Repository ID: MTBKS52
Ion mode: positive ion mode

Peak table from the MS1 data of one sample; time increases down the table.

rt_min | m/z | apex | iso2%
17.26 | 654.596 | 3.6e1 | -
17.26 | 445.307 | 3.5e1 | -
17.26 | 535.491 | 3.5e1 | -
17.26 | 559.492 | 3.4e1 | -
17.26 | 732.699 | 3.3e1 | -
17.26 | 684.640 | 2.8e1 | -
17.26 | 444.347 | 1.7e1 | -
17.27 | 562.520 | 6.8e1 | -
17.27 | 609.605 | 5.8e1 | -
17.27 | 524.510 | 4.6e1 | -
17.27 | 560.515 | 3.8e1 | -
17.27 | 523.496 | 2.9e1 | -
17.27 | 683.624 | 2.3e1 | -
17.27 | 509.478 | 2.3e1 | -
17.28 | 596.602 | 8.6e1 | -
17.28 | 660.634 | 6.6e1 | -
17.28 | 540.546 | 6.2e1 | -
17.28 | 357.266 | 4.6e1 | -
17.28 | 441.305 | 4.1e1 | -
17.28 | 767.538 | 2.7e1 | -
17.28 | 466.414 | 2.2e1 | -
17.28 | 680.480 | 8.7e1 | -
17.28 | 737.540 | 6.4e1 | -
17.28 | 443.328 | 4.3e1 | -
17.28 | 629.579 | 4.1e1 | -
17.28 | 507.462 | 2.3e1 | -
17.28 | 527.524 | 2.0e1 | -
17.29 | 753.515 | 5.0e1 | -
17.29 | 633.598 | 4.8e1 | -
17.29 | 707.477 | 2.8e1 | -
17.29 | 556.580 | 2.6e1 | -
17.30 | 582.583 | 8.0e1 | -
17.30 | 701.402 | 6.8e1 | 28
17.30 | 681.478 | 6.4e1 | -
17.30 | 619.428 | 3.3e1 | -
17.30 | 845.626 | 2.9e1 | -
17.30 | 598.514 | 2.7e1 | -
17.30 | 558.490 | 2.6e1 | -
17.31 | 538.535 | 5.3e1 | -
17.31 | 702.414 | 4.5e1 | -
17.31 | 534.492 | 4.5e1 | -
17.31 | 561.509 | 4.0e1 | -
17.31 | 706.506 | 2.9e1 | -
17.31 | 102.091 | 2.7e1 | -
17.31 | 569.585 | 2.6e1 | -
17.31 | 1347.891 | 2.6e1 | -
17.31 | 112.089 | 1.9e1 | -
17.32 | 647.608 | 5.6e1 | -
17.32 | 619.589 | 4.8e1 | -
17.32 | 574.529 | 4.5e1 | -
17.32 | 526.537 | 3.9e1 | -
17.32 | 546.499 | 3.3e1 | -
17.32 | 421.326 | 3.0e1 | -
17.32 | 429.323 | 2.9e1 | -
17.32 | 506.456 | 2.3e1 | -
17.33 | 646.615 | 7.5e1 | -
17.33 | 676.659 | 7.2e1 | -
17.33 | 629.559 | 4.3e1 | -
17.33 | 531.423 | 3.9e1 | -
17.33 | 775.570 | 2.5e1 | -
17.33 | 570.589 | 2.4e1 | -
17.33 | 556.452 | 2.2e1 | -
17.34 | 614.530 | 5.0e1 | -
17.34 | 523.484 | 3.3e1 | -
17.34 | 129.988 | 2.8e1 | -
17.34 | 355.276 | 2.2e1 | -
17.34 | 997.701 | 1.7e1 | -
17.34 | 550.521 | 6.8e1 | -
17.34 | 664.653 | 6.3e1 | -
17.34 | 607.590 | 5.8e1 | -
17.34 | 678.675 | 5.0e1 | -
17.34 | 399.307 | 4.1e1 | -
17.34 | 355.281 | 2.1e1 | -
17.34 | 795.543 | 1.7e1 | -
17.34 | 753.694 | 1.6e1 | -
17.35 | 635.625 | 5.3e1 | -
17.35 | 565.549 | 4.4e1 | -
17.35 | 509.469 | 2.6e1 | -
17.36 | 591.552 | 6.2e1 | -
17.36 | 538.524 | 5.9e1 | -
17.36 | 705.503 | 3.0e1 | -
17.36 | 626.648 | 2.7e1 | -
17.36 | 532.367 | 1.9e1 | -
17.37 | 649.633 | 4.4e1 | -
17.37 | 615.538 | 4.3e1 | -
17.37 | 401.290 | 4.2e1 | -
17.37 | 520.480 | 3.9e1 | -
17.37 | 953.677 | 3.2e1 | -
17.37 | 583.578 | 3.2e1 | -
17.37 | 494.464 | 2.5e1 | -
17.38 | 674.657 | 5.7e1 | -
17.38 | 628.564 | 5.4e1 | -
17.38 | 600.537 | 3.8e1 | -
17.38 | 732.716 | 3.8e1 | -
17.38 | 158.967 | 2.1e1 | -
17.38 | 528.561 | 2.0e1 | -
17.39 | 672.631 | 4.8e1 | -
17.39 | 675.644 | 4.2e1 | -
17.39 | 585.502 | 3.6e1 | -
17.39 | 698.642 | 3.5e1 | -
17.39 | 406.333 | 3.5e1 | -
17.39 | 521.465 | 3.4e1 | -
17.39 | 719.547 | 2.0e1 | -
17.39 | 579.554 | 6.0e1 | -
17.39 | 540.535 | 5.3e1 | -
17.39 | 496.484 | 3.3e1 | -
17.39 | 413.273 | 3.3e1 | -
17.39 | 530.463 | 2.2e1 | -
17.40 | 619.578 | 6.0e1 | -
17.40 | 637.644 | 5.0e1 | -
17.40 | 718.685 | 4.8e1 | -
17.40 | 524.514 | 4.7e1 | -
17.40 | 561.503 | 4.7e1 | -
17.40 | 682.628 | 3.8e1 | -
17.40 | 613.537 | 3.6e1 | -
17.40 | 555.455 | 2.8e1 | -
17.40 | 573.523 | 2.8e1 | -
17.40 | 505.438 | 2.7e1 | -
17.40 | 865.636 | 2.6e1 | -
17.41 | 646.621 | 6.7e1 | -
17.41 | 587.523 | 5.1e1 | -
17.41 | 575.508 | 4.8e1 | -
17.41 | 522.492 | 3.9e1 | -
17.41 | 385.288 | 3.6e1 | -
17.41 | 685.200 | 2.3e1 | -
17.42 | 662.656 | 7.4e1 | -
17.42 | 554.555 | 5.8e1 | -
17.42 | 595.582 | 5.7e1 | -
17.42 | 536.516 | 5.1e1 | -
17.42 | 551.523 | 4.5e1 | -
17.42 | 677.660 | 4.1e1 | -
17.42 | 508.479 | 3.6e1 | -
17.42 | 518.467 | 2.6e1 | -
17.42 | 493.446 | 2.2e1 | -
17.43 | 576.545 | 6.9e1 | -
17.43 | 550.531 | 6.7e1 | -
17.43 | 603.553 | 5.6e1 | -
17.43 | 548.509 | 5.6e1 | -
17.43 | 676.672 | 5.3e1 | -
17.43 | 708.724 | 2.9e1 | -
17.43 | 575.397 | 1.5e1 | -
17.43 | 124.086 | 1.5e1 | -
17.44 | 580.565 | 8.4e1 | -
17.44 | 674.644 | 6.1e1 | -
17.44 | 692.677 | 5.5e1 | -
17.44 | 615.549 | 4.7e1 | -
17.44 | 584.598 | 3.3e1 | -
17.44 | 671.596 | 2.9e1 | -
17.45 | 590.556 | 7.5e1 | -
17.45 | 656.602 | 4.9e1 | -
17.45 | 565.543 | 4.8e1 | -
17.45 | 573.504 | 4.4e1 | -
17.45 | 627.533 | 3.3e1 | -
17.45 | 641.575 | 3.2e1 | -
17.45 | 313.237 | 3.0e1 | -
17.45 | 642.590 | 5.0e1 | -
17.45 | 560.510 | 5.0e1 | -
17.45 | 698.220 | 2.8e1 | -
17.45 | 623.505 | 1.7e1 | -
17.46 | 607.592 | 7.6e1 | -
17.46 | 576.536 | 7.3e1 | -
17.46 | 664.660 | 7.2e1 | -
17.46 | 575.515 | 6.2e1 | -
17.46 | 563.525 | 4.8e1 | -
17.46 | 772.614 | 3.3e1 | -
17.46 | 572.510 | 3.3e1 | -
17.46 | 415.289 | 2.5e1 | -
17.46 | 503.412 | 2.3e1 | -
17.46 | 484.480 | 2.2e1 | -
17.46 | 505.446 | 2.1e1 | -
17.46 | 410.362 | 1.7e1 | -
17.47 | 648.629 | 7.9e1 | -
17.47 | 664.441 | 3.5e1 | -
17.47 | 112.088 | 2.6e1 | -
17.48 | 596.593 | 7.6e1 | -
17.48 | 593.569 | 6.7e1 | -
17.48 | 652.648 | 6.1e1 | -
17.48 | 619.588 | 5.8e1 | -
17.48 | 659.608 | 4.5e1 | -
17.48 | 401.290 | 4.1e1 | -
17.49 | 806.576 | 6.7e1 | -
17.49 | 658.610 | 5.6e1 | -
17.49 | 688.666 | 4.8e1 | -
17.49 | 629.562 | 4.2e1 | -
17.49 | 493.423 | 2.1e1 | -
17.49 | 706.506 | 2.0e1 | -
17.50 | 691.404 | 7.8e1 | -
17.50 | 664.649 | 7.7e1 | -
17.50 | 623.613 | 5.2e1 | -
17.50 | 631.587 | 4.8e1 | -
17.50 | 523.496 | 3.7e1 | -
17.50 | 509.478 | 2.4e1 | -
17.50 | 415.297 | 1.9e1 | -
17.50 | 580.572 | 8.4e1 | -
17.50 | 565.537 | 6.3e1 | -
17.50 | 601.537 | 5.3e1 | -
17.50 | 647.618 | 4.9e1 | -
17.50 | 567.554 | 4.3e1 | -
17.50 | 586.516 | 4.1e1 | -
17.50 | 217.107 | 3.9e1 | -
17.50 | 522.495 | 3.8e1 | -
17.50 | 663.650 | 3.5e1 | -
17.50 | 865.505 | 3.4e1 | -
17.51 | 552.540 | 7.0e1 | -
17.51 | 617.568 | 6.5e1 | -
17.51 | 581.567 | 5.8e1 | -
17.51 | 548.509 | 5.8e1 | -
17.51 | 633.597 | 5.7e1 | -
17.51 | 526.525 | 4.9e1 | -
17.51 | 520.473 | 2.7e1 | -
17.51 | 542.560 | 2.5e1 | -
17.52 | 618.587 | 8.6e1 | -
17.52 | 562.515 | 4.9e1 | -
17.52 | 534.490 | 4.1e1 | -
17.52 | 657.594 | 4.0e1 | -
17.52 | 597.502 | 2.8e1 | -
17.52 | 371.273 | 2.7e1 | -
17.52 | 621.415 | 2.4e1 | -
17.53 | 566.555 | 7.9e1 | -
17.53 | 678.669 | 6.4e1 | -
17.53 | 603.549 | 6.0e1 | -
17.53 | 649.630 | 5.0e1 | -
17.53 | 524.505 | 4.8e1 | -
17.53 | 600.530 | 4.5e1 | -
17.53 | 643.587 | 4.1e1 | -
17.53 | 532.472 | 3.8e1 | -
17.53 | 546.493 | 3.5e1 | -
17.53 | 555.566 | 2.8e1 | -
17.53 | 523.483 | 2.4e1 | -
17.54 | 636.627 | 8.3e1 | -
17.54 | 602.550 | 7.4e1 | -
17.54 | 609.597 | 6.4e1 | -
17.54 | 674.651 | 5.9e1 | -
17.54 | 539.529 | 3.6e1 | -
17.54 | 669.622 | 3.0e1 | -
17.54 | 273.167 | 2.4e1 | -
17.54 | 521.489 | 2.4e1 | -
17.54 | 366.322 | 1.7e1 | -
17.55 | 568.569 | 6.9e1 | -
17.55 | 660.639 | 6.8e1 | -
17.55 | 672.621 | 6.4e1 | -
17.55 | 666.665 | 5.6e1 | -
17.55 | 536.511 | 5.3e1 | -
17.55 | 510.493 | 4.3e1 | -
17.55 | 639.646 | 3.3e1 | -
17.55 | 517.446 | 2.5e1 | -
17.55 | 754.684 | 2.1e1 | -
17.55 | 745.601 | 2.1e1 | -
17.56 | 554.564 | 6.2e1 | -
17.56 | 524.515 | 4.2e1 | -
17.56 | 587.514 | 4.0e1 | -
17.56 | 655.588 | 3.8e1 | -
17.56 | 570.472 | 3.2e1 | -
17.56 | 752.536 | 2.2e1 | -
17.56 | 506.456 | 2.1e1 | -
17.56 | 505.440 | 2.0e1 | -
17.56 | 182.191 | 6.5e1 | -
17.56 | 680.680 | 5.1e1 | -
17.56 | 645.597 | 5.0e1 | -
17.56 | 656.598 | 4.3e1 | -
17.56 | 599.519 | 3.0e1 | -
17.57 | 201.235 | 7.6e1 | -
17.57 | 663.644 | 4.9e1 | -
17.57 | 601.522 | 4.9e1 | -
17.57 | 698.649 | 3.4e1 | -
17.57 | 452.416 | 2.3e1 | -
17.57 | 341.273 | 2.0e1 | -
17.57 | 504.441 | 1.9e1 | -
17.58 | 646.607 | 7.1e1 | -
17.58 | 538.521 | 6.0e1 | -
17.58 | 128.143 | 5.1e1 | -
17.58 | 678.681 | 4.8e1 | -
17.58 | 443.316 | 3.8e1 | -
17.58 | 112.090 | 2.5e1 | -
17.58 | 619.441 | 1.9e1 | -
17.59 | 567.547 | 5.7e1 | -
17.59 | 645.586 | 4.3e1 | -
17.59 | 545.465 | 3.2e1 | -
17.59 | 732.738 | 3.0e1 | -
17.59 | 705.699 | 2.5e1 | -
17.59 | 692.513 | 1.9e1 | -
17.59 | 491.411 | 1.7e1 | -
17.60 | 102.130 | 5.5e1 | -
17.60 | 623.626 | 5.0e1 | -
17.60 | 726.682 | 2.4e1 | -
17.60 | 415.299 | 1.8e1 | -
17.61 | 690.670 | 5.5e1 | -
17.61 | 401.282 | 3.8e1 | -
17.61 | 413.269 | 3.0e1 | -
17.61 | 677.677 | 2.6e1 | -
17.61 | 511.500 | 2.1e1 | -
17.61 | 596.591 | 6.6e1 | -
17.61 | 658.609 | 5.6e1 | -
17.61 | 631.585 | 4.8e1 | -
17.61 | 675.624 | 4.2e1 | -
17.61 | 430.914 | 2.9e1 | -
17.61 | 492.453 | 1.7e1 | -
17.62 | 650.645 | 7.2e1 | -
17.62 | 226.951 | 6.5e1 | -
17.62 | 581.579 | 5.0e1 | -
17.62 | 357.260 | 4.6e1 | -
17.62 | 565.538 | 4.3e1 | -
17.62 | 401.933 | 1.7e1 | -
17.63 | 226.955 | 6.8e1 | -
17.63 | 665.664 | 4.5e1 | -
17.63 | 734.756 | 2.8e1 | -
17.63 | 719.535 | 2.8e1 | -
17.63 | 671.621 | 2.1e1 | -
17.63 | 514.531 | 1.9e1 | -
17.64 | 578.552 | 8.5e1 | -
17.64 | 540.545 | 5.4e1 | -
17.64 | 549.509 | 5.3e1 | -
17.64 | 688.655 | 5.3e1 | -
17.64 | 621.597 | 5.2e1 | -
17.64 | 635.619 | 5.1e1 | -
17.64 | 629.569 | 3.8e1 | -
17.64 | 659.617 | 3.6e1 | -
17.64 | 430.908 | 3.5e1 | -
17.64 | 731.695 | 2.2e1 | -
17.64 | 544.475 | 1.9e1 | -
17.65 | 636.633 | 7.8e1 | -
17.65 | 604.570 | 7.5e1 | -
17.65 | 565.530 | 5.0e1 | -
17.65 | 694.480 | 3.9e1 | -
17.65 | 661.632 | 3.8e1 | -
17.65 | 685.436 | 3.7e1 | -
17.65 | 102.093 | 2.0e1 | -
17.65 | 366.320 | 1.5e1 | -
17.66 | 557.470 | 3.4e1 | -
17.66 | 570.577 | 3.1e1 | -
17.66 | 545.482 | 3.0e1 | -
17.66 | 501.407 | 2.4e1 | -
17.66 | 762.769 | 2.0e1 | -
17.67 | 580.577 | 8.3e1 | -
17.67 | 609.591 | 5.2e1 | -
17.67 | 265.963 | 5.0e1 | -
17.67 | 751.520 | 4.8e1 | -
17.67 | 129.989 | 3.9e1 | -
17.67 | 598.637 | 2.9e1 | -
17.67 | 304.977 | 1.9e1 | -
17.67 | 576.533 | 6.5e1 | -
17.67 | 525.522 | 3.1e1 | -
17.67 | 443.331 | 2.5e1 | -
17.67 | 959.586 | 2.0e1 | -
17.67 | 135.004 | 1.8e1 | -
17.68 | 590.548 | 7.4e1 | -
17.68 | 591.560 | 6.5e1 | -
17.68 | 664.658 | 6.4e1 | -
17.68 | 708.506 | 4.7e1 | -
17.68 | 553.538 | 4.4e1 | -
17.68 | 573.486 | 4.1e1 | -
17.68 | 558.492 | 3.4e1 | -
17.68 | 371.282 | 1.9e1 | -
17.68 | 766.701 | 1.6e1 | -
17.69 | 634.619 | 8.5e1 | -
17.69 | 650.651 | 7.3e1 | -
17.69 | 536.510 | 6.3e1 | -
17.69 | 678.668 | 5.7e1 | -
17.69 | 546.487 | 3.7e1 | -
17.69 | 401.291 | 3.2e1 | -
17.69 | 518.454 | 1.8e1 | -
17.70 | 632.593 | 7.8e1 | -
17.70 | 618.593 | 7.1e1 | -
17.70 | 588.531 | 5.5e1 | -
17.70 | 631.573 | 5.1e1 | -
17.70 | 682.642 | 3.8e1 | -
17.70 | 569.579 | 2.7e1 | -
17.70 | 583.495 | 2.5e1 | -
17.70 | 380.338 | 1.9e1 | -
17.71 | 644.599 | 6.9e1 | -
17.71 | 540.544 | 6.1e1 | -
17.71 | 567.562 | 5.3e1 | -
17.71 | 702.662 | 5.0e1 | -
17.71 | 575.520 | 4.7e1 | -
17.71 | 714.656 | 3.4e1 | -
17.71 | 401.282 | 3.4e1 | -
17.71 | 573.511 | 3.3e1 | -
17.72 | 652.658 | 6.9e1 | -
17.72 | 660.629 | 6.8e1 | -
17.72 | 617.561 | 6.5e1 | -
17.72 | 522.487 | 5.5e1 | -
17.72 | 628.569 | 4.9e1 | -
17.72 | 643.582 | 4.6e1 | -
17.72 | 673.630 | 3.8e1 | -
17.72 | 691.689 | 3.0e1 | -
17.72 | 669.609 | 2.7e1 | -
17.72 | 339.342 | 2.3e1 | -
17.72 | 681.589 | 2.1e1 | -
17.72 | 504.444 | 1.8e1 | -
17.72 | 589.542 | 5.2e1 | -
17.72 | 560.510 | 4.7e1 | -
17.72 | 559.491 | 3.5e1 | -
17.72 | 542.565 | 2.9e1 | -
17.72 | 526.411 | 1.7e1 | -
17.73 | 632.602 | 7.6e1 | -
17.73 | 644.589 | 7.3e1 | -
17.73 | 563.520 | 5.6e1 | -
17.73 | 562.524 | 5.4e1 | -
17.73 | 659.613 | 4.9e1 | -
17.73 | 549.497 | 4.7e1 | -
